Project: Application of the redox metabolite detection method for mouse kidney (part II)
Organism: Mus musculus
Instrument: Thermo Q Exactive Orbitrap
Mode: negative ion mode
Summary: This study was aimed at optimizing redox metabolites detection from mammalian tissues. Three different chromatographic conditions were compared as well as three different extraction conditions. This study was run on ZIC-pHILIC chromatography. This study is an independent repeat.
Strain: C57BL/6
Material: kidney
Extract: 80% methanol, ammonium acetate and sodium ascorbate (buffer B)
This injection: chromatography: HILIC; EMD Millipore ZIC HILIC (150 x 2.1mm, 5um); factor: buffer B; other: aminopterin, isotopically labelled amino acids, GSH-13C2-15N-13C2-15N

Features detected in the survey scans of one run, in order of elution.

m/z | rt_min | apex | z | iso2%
523.360 | 2.07 | 7.0e4 | - | -
481.313 | 2.09 | 4.2e5 | - | -
427.213 | 2.09 | 3.3e5 | - | -
462.299 | 2.09 | 3.3e5 | 1 | -
257.104 | 2.09 | 6.6e4 | - | -
476.279 | 2.09 | 6.0e5 | - | -
239.165 | 2.09 | 4.5e5 | - | -
187.134 | 2.09 | 3.6e5 | - | -
606.343 | 2.09 | 3.5e5 | - | -
386.212 | 2.09 | 2.8e5 | 1 | -
398.328 | 2.09 | 1.9e5 | - | -
214.145 | 2.09 | 1.7e5 | - | -
224.129 | 2.09 | 1.6e5 | - | -
324.218 | 2.09 | 1.4e5 | - | -
481.236 | 2.09 | 1.4e5 | - | -
598.373 | 2.09 | 1.4e5 | - | -
180.019 | 2.09 | 1.3e5 | - | -
602.310 | 2.09 | 1.3e5 | - | -
217.098 | 2.09 | 1.3e5 | - | -
526.314 | 2.09 | 9.1e4 | - | -
570.378 | 2.09 | 9.0e4 | - | -
697.486 | 2.09 | 8.8e4 | - | -
471.312 | 2.09 | 8.3e4 | - | -
450.263 | 2.09 | 8.2e4 | - | -
239.129 | 2.09 | 7.2e4 | - | -
566.326 | 2.09 | 7.2e4 | - | -
267.160 | 2.09 | 7.1e4 | - | -
350.164 | 2.09 | 7.1e4 | - | -
520.341 | 2.09 | 6.7e4 | - | -
568.363 | 2.11 | 2.9e5 | - | -
253.145 | 2.11 | 1.4e5 | - | -
610.375 | 2.11 | 1.2e5 | - | -
487.347 | 2.11 | 1.1e5 | - | -
246.117 | 2.11 | 8.7e4 | - | -
629.331 | 2.11 | 6.3e5 | - | -
436.284 | 2.11 | 5.7e5 | 1 | -
433.236 | 2.11 | 5.7e5 | 1 | -
270.117 | 2.11 | 4.8e5 | - | -
167.108 | 2.11 | 4.5e5 | - | -
570.343 | 2.11 | 4.0e5 | 1 | -
